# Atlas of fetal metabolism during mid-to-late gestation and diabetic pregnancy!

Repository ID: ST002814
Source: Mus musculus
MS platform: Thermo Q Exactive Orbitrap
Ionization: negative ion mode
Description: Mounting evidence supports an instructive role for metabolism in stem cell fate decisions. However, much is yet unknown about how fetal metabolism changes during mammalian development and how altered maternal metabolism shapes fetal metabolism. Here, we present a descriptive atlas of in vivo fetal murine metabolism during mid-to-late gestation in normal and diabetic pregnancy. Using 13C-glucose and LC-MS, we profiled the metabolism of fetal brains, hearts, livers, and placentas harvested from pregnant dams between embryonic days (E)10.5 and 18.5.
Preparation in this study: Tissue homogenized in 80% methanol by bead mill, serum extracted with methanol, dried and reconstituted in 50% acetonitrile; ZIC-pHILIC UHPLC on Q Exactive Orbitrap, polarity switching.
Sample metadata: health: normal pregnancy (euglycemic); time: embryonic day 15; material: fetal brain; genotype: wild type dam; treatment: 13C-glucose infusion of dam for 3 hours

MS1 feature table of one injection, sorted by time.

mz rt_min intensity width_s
194.895 12.19 1.3e4 38
298.912 12.19 1.3e4 63
200.940 12.19 1.2e4 70
297.151 12.19 1.2e4 107
112.002 12.19 1.1e4 31
194.897 12.19 1.0e4 18
154.958 12.19 9.4e3 46
196.902 12.25 6.3e4 42
154.945 12.25 4.0e4 38
173.956 12.25 3.3e4 35
232.923 12.25 2.7e4 35
174.953 12.25 1.8e4 38
185.089 12.31 1.7e5 17
265.056 12.31 1.5e5 14
170.995 12.31 1.4e5 83
203.087 12.31 1.2e5 17
313.184 12.31 1.2e5 14
115.919 12.31 1.1e5 14
229.079 12.31 7.3e4 17
251.061 12.31 4.5e4 14
243.080 12.31 3.9e4 14
285.037 12.31 3.8e4 17
269.072 12.31 3.3e4 14
269.059 12.31 2.6e4 24
170.081 12.31 1.8e4 515
205.085 12.31 1.4e4 13
226.107 12.31 1.2e4 207
99.007 12.31 1.1e4 44
145.012 12.31 9.1e3 38
219.065 12.36 7.5e4 20
462.001 12.36 6.9e4 13
331.182 12.36 6.1e4 13
483.982 12.36 3.8e4 10
510.129 12.36 3.8e4 23
406.900 12.36 3.6e4 14
223.086 12.36 3.6e4 37
526.093 12.36 3.2e4 30
511.117 12.36 2.9e4 20
209.008 12.36 2.5e4 20
575.111 12.36 2.2e4 33
212.087 12.36 2.1e4 37
188.091 12.36 1.9e4 92
293.174 12.36 1.9e4 436
233.101 12.36 1.8e4 281
185.026 12.36 1.2e4 49
440.019 12.42 1.5e5 33
319.992 12.42 1.4e5 20
488.134 12.42 1.0e5 27
358.016 12.42 8.8e4 33
182.954 12.42 7.4e4 160
553.130 12.42 5.4e4 33
510.114 12.42 4.8e4 30
504.112 12.42 4.7e4 23
461.987 12.42 3.5e4 33
91.242 12.42 1.5e4 20
187.059 12.42 1.2e4 83
199.096 12.42 1.2e4 472
180.065 12.42 1.1e4 202
253.216 12.42 9.9e3 20
685.093 12.47 1.9e5 24
284.039 12.47 1.3e5 20
194.028 12.47 1.3e5 30
531.147 12.47 1.2e5 30
196.060 12.47 1.1e5 20
319.906 12.47 1.0e5 30
302.032 12.47 7.5e4 24
320.097 12.47 6.8e4 20
490.122 12.47 6.6e4 24
852.215 12.47 5.8e4 17
701.060 12.47 5.4e4 27
182.934 12.47 5.1e4 60
302.036 12.47 5.0e4 20
761.086 12.47 4.6e4 24
195.032 12.47 4.5e4 27
129.515 12.47 4.0e4 14
142.049 12.47 2.6e4 533
362.017 12.47 2.4e4 20
198.039 12.47 2.1e4 17
100.039 12.47 1.9e4 50
185.117 12.47 1.6e4 47
237.133 12.47 1.6e4 133
361.148 12.47 1.6e4 286
185.055 12.47 1.3e4 20
183.101 12.47 1.2e4 307
172.140 12.47 1.1e4 93
896.175 12.47 1.1e4 24
172.060 12.52 1.9e5 20
984.177 12.52 1.6e5 14
80.015 12.52 1.5e5 20
342.030 12.52 1.2e5 30
71.238 12.52 1.1e5 14
679.078 12.52 1.1e5 20
173.007 12.52 9.3e4 20
324.074 12.52 8.1e4 20
150.520 12.52 6.2e4 20
380.027 12.52 6.2e4 24
665.088 12.52 5.8e4 17
398.037 12.52 4.9e4 20
73.680 12.52 4.7e4 17
417.991 12.52 4.6e4 17
129.027 12.52 4.1e4 17
107.520 12.52 3.9e4 17
213.062 12.52 3.9e4 17
138.032 12.52 2.9e4 14
75.513 12.52 2.8e4 17
71.236 12.52 2.6e4 14
182.996 12.52 2.2e4 76
126.054 12.52 2.0e4 53
306.063 12.52 2.0e4 14
73.679 12.52 1.9e4 17
113.023 12.52 1.9e4 372
230.985 12.52 1.8e4 54
127.013 12.52 1.7e4 525
80.266 12.52 1.6e4 14
228.203 12.52 1.3e4 105
191.046 12.52 1.2e4 24
201.075 12.52 1.1e4 319
424.034 12.58 1.5e5 24
319.984 12.58 1.1e5 23
358.007 12.58 7.8e4 33
182.990 12.58 6.5e4 211
302.106 12.58 6.0e4 24
502.010 12.58 5.5e4 27
423.037 12.58 4.3e4 24
320.024 12.58 4.2e4 17
362.029 12.58 4.2e4 30
344.047 12.58 3.9e4 30
320.103 12.58 3.6e4 17
86.022 12.58 3.0e4 23
874.196 12.58 3.0e4 20
346.057 12.58 2.5e4 24
687.070 12.58 2.5e4 24
402.982 12.58 2.5e4 17
240.036 12.58 2.4e4 20
783.064 12.58 2.3e4 27
533.170 12.58 2.1e4 14
184.987 12.58 2.0e4 174
113.059 12.58 2.0e4 526
302.188 12.58 1.9e4 20
166.064 12.58 1.9e4 255
152.070 12.58 1.7e4 105
264.159 12.58 1.6e4 61
629.123 12.58 1.4e4 24
172.096 12.58 1.4e4 486
269.211 12.58 1.3e4 460
294.992 12.58 1.0e4 30
159.101 12.58 1.0e4 51
707.071 12.64 5.8e4 27
723.041 12.64 2.9e4 27
244.165 12.64 2.8e4 27
172.023 12.64 2.1e4 30
441.967 12.64 1.9e4 30
88.002 12.64 1.7e4 531
182.976 12.64 1.6e4 441
160.023 12.64 1.1e4 329
143.011 12.64 1.1e4 446
125.023 12.64 1.0e4 318
94.991 12.69 1.1e5 13
440.006 12.69 5.5e4 33
306.165 12.69 4.0e4 27
379.999 12.69 3.0e4 33
184.951 12.69 2.3e4 85
379.988 12.69 1.8e4 13
512.104 12.69 1.4e4 24
100.021 12.69 9.6e3 436
364.012 12.75 6.4e4 24
386.006 12.75 5.4e4 20
385.993 12.75 2.2e4 13
360.041 12.75 1.6e4 30
243.080 12.75 1.6e4 23
316.889 12.75 1.3e4 27
269.072 12.75 1.2e4 13
96.991 12.75 8.7e3 325
272.882 12.80 9.1e4 30
494.171 12.80 6.6e4 17
516.154 12.80 5.2e4 17
196.902 12.80 3.7e4 30
118.925 12.80 2.9e4 61
313.184 12.80 2.1e4 13
273.882 12.80 2.0e4 50
99.043 12.80 1.4e4 498
309.051 12.80 1.1e4 16
174.039 12.80 1.0e4 75
260.128 12.80 9.6e3 315
195.904 12.86 1.2e5 50
170.995 12.86 1.2e5 294
182.955 12.86 6.2e4 217
192.910 12.86 4.7e4 37
538.136 12.86 3.3e4 13
198.953 12.86 2.9e4 281
290.892 12.86 1.8e4 16
341.177 12.86 1.7e4 13
135.028 12.86 1.5e4 92
99.007 12.86 1.0e4 13
173.116 12.86 8.9e3 43
88.986 12.86 8.7e3 100
319.062 12.91 4.8e4 20
112.936 12.91 4.1e4 23
341.190 12.91 3.7e4 23
195.049 12.91 2.4e4 64
154.060 12.97 6.2e4 44
156.076 12.97 3.2e4 27
173.110 12.97 3.1e4 24
391.165 12.97 2.5e4 24
173.077 12.97 2.4e4 24
173.109 12.97 2.4e4 23
343.061 12.97 2.1e4 47
173.129 12.97 1.8e4 24
475.160 12.97 1.7e4 20
317.022 12.97 1.4e4 24
329.070 12.97 1.1e4 24
331.008 12.97 1.1e4 24
406.172 12.97 9.7e3 14
129.998 12.97 9.3e3 315
528.957 12.97 8.2e3 44
369.196 13.03 2.0e5 20
347.214 13.03 1.3e5 20
293.062 13.03 8.9e4 34
271.080 13.03 8.6e4 30
384.190 13.03 8.3e4 30
213.083 13.03 8.0e4 30
301.049 13.03 6.8e4 34
178.058 13.03 6.5e4 27
253.075 13.03 6.4e4 30
229.060 13.03 6.0e4 30
391.178 13.03 6.0e4 20
174.100 13.03 5.6e4 30
257.085 13.03 5.3e4 30
521.324 13.03 4.1e4 14
211.059 13.03 3.5e4 30
369.183 13.03 2.8e4 20
170.100 13.03 2.4e4 96
182.979 13.03 2.3e4 27
445.190 13.03 2.2e4 17
467.173 13.03 2.2e4 20
335.024 13.03 2.0e4 30
293.049 13.03 1.6e4 27
489.156 13.03 1.4e4 17
251.051 13.03 1.4e4 27
543.309 13.03 1.3e4 14
341.041 13.03 1.3e4 27
215.080 13.03 1.2e4 24
565.290 13.03 1.2e4 14
558.300 13.03 1.1e4 14
235.180 13.03 1.0e4 278
407.141 13.03 1.0e4 17
385.031 13.03 9.6e3 27
105.018 13.03 9.0e3 178
235.077 13.08 1.2e5 34
279.067 13.08 7.7e4 34
154.946 13.08 7.3e4 139
362.146 13.08 4.2e4 34
315.043 13.08 4.1e4 34
295.032 13.08 3.7e4 30
174.953 13.08 3.6e4 93
319.047 13.08 3.0e4 34
251.093 13.08 2.4e4 30
241.058 13.08 1.9e4 120
222.083 13.08 1.5e4 27
315.031 13.08 1.5e4 27
295.041 13.08 1.4e4 30
407.047 13.08 1.1e4 24
262.076 13.08 1.1e4 20
99.007 13.08 1.0e4 17
309.027 13.08 1.0e4 20
255.073 13.08 9.6e3 20
138.986 13.08 9.2e3 85
185.044 13.08 8.7e3 65
359.039 13.08 8.2e3 24
262.143 13.08 8.1e3 219
173.956 13.14 5.4e4 149
183.030 13.14 3.3e4 47
173.044 13.14 2.2e4 54
173.080 13.14 1.8e4 235
337.025 13.14 1.4e4 27
485.023 13.14 9.8e3 24
384.128 13.14 9.5e3 24
355.023 13.14 8.9e3 27
166.060 13.14 8.8e3 24
400.995 13.14 8.4e3 20
317.872 13.25 2.2e4 24
83.992 13.25 1.2e4 318
197.956 13.25 9.1e3 101
213.000 13.25 8.7e3 79
232.923 13.31 4.9e4 89
308.056 13.31 3.4e4 242
153.065 13.31 1.7e4 27
184.935 13.31 1.3e4 50
276.931 13.31 1.2e4 153
328.057 13.31 9.9e3 170
166.076 13.31 9.3e3 282
184.951 13.36 2.1e4 60
180.951 13.42 1.3e4 233
216.927 13.42 1.2e4 149
224.047 13.48 5.9e4 21
471.085 13.48 4.6e4 21
174.945 13.48 2.5e4 163
220.935 13.48 1.7e4 292
172.042 13.48 1.3e4 13
208.933 13.48 1.1e4 168
124.006 13.53 5.4e4 61
182.897 13.53 3.5e4 68
286.012 13.53 2.2e4 243
182.979 13.53 1.9e4 45
182.927 13.53 1.8e4 28
293.083 13.53 1.7e4 28
493.067 13.53 1.6e4 17
258.920 13.53 1.4e4 309
285.096 13.53 1.2e4 21
209.100 13.59 8.3e4 28
118.950 13.59 4.5e4 284
136.948 13.59 3.1e4 260
249.093 13.59 2.3e4 24
194.939 13.59 1.7e4 264
227.098 13.59 1.5e4 24
267.091 13.59 1.3e4 17
398.206 13.59 1.2e4 24
240.888 13.59 9.5e3 271
243.076 13.59 9.1e3 17
192.074 13.59 9.0e3 14
333.062 13.59 8.7e3 14
329.059 13.59 8.5e3 17
260.891 13.59 8.4e3 41
238.909 13.59 8.1e3 70
315.064 13.65 1.6e4 24
298.912 13.65 1.4e4 240
158.942 13.71 5.7e4 312
152.925 13.71 2.0e4 260
307.994 13.71 1.2e4 264
236.920 13.71 9.7e3 192
180.988 13.71 8.7e3 24
183.027 13.77 4.2e4 55
136.960 13.77 2.7e4 274
196.927 13.82 1.7e4 171
240.869 13.82 1.5e4 113
237.870 13.82 1.1e4 164
260.872 13.89 1.9e5 28
118.940 13.89 9.9e4 28
282.854 13.89 6.4e4 28
358.849 13.89 2.1e4 28
138.930 13.89 1.9e4 25
322.846 13.89 1.9e4 32
240.894 13.89 1.5e4 25
380.830 13.89 1.5e4 42
276.846 13.89 1.5e4 25
146.919 13.89 1.3e4 21
340.844 13.89 1.3e4 18
76.990 13.89 1.3e4 415
298.828 13.89 9.8e3 21
234.871 13.89 8.8e3 120
107.048 13.89 8.1e3 298
300.852 13.94 2.7e4 28
280.859 13.94 1.8e4 25
471.959 13.94 1.6e4 21
378.841 13.94 1.5e4 25
278.870 13.94 1.4e4 28
182.981 13.94 1.2e4 31
388.818 13.94 1.1e4 28
316.830 13.94 1.0e4 25
144.914 13.94 9.3e3 53
294.848 13.94 8.4e3 14
182.955 14.00 6.4e4 161
184.951 14.00 1.8e4 80
226.952 14.00 9.1e3 212
200.002 14.00 8.8e3 305
260.860 14.00 8.3e3 18
182.936 14.06 5.1e4 69
182.991 14.06 4.8e4 14
178.902 14.06 1.6e4 319
186.932 14.06 9.3e3 76
166.029 14.06 8.3e3 69
242.912 14.12 1.2e4 282
123.900 14.12 8.2e3 168
182.995 14.18 1.8e4 60
438.815 14.23 1.2e4 21
158.924 14.30 1.5e5 28
340.838 14.30 1.2e5 25
362.820 14.30 4.4e4 25
178.914 14.30 3.7e4 28
358.836 14.30 3.2e4 49
380.818 14.30 2.4e4 28
384.802 14.30 1.7e4 21
320.860 14.30 1.3e4 21
196.902 14.30 1.2e4 31
551.926 14.30 1.2e4 21
186.903 14.30 1.2e4 28
402.799 14.30 9.7e3 21
360.825 14.30 9.5e3 31
280.872 14.30 8.1e3 268
356.803 14.36 9.0e3 18
99.007 14.41 1.0e4 21
248.079 14.41 8.4e3 240
174.916 14.47 1.1e4 271
184.936 14.53 1.9e4 126
182.941 14.53 1.5e4 105
192.918 14.59 2.1e4 268
164.034 14.59 9.4e3 309
334.041 14.65 9.6e3 254
166.060 14.70 9.4e3 178
216.933 14.70 8.8e3 94
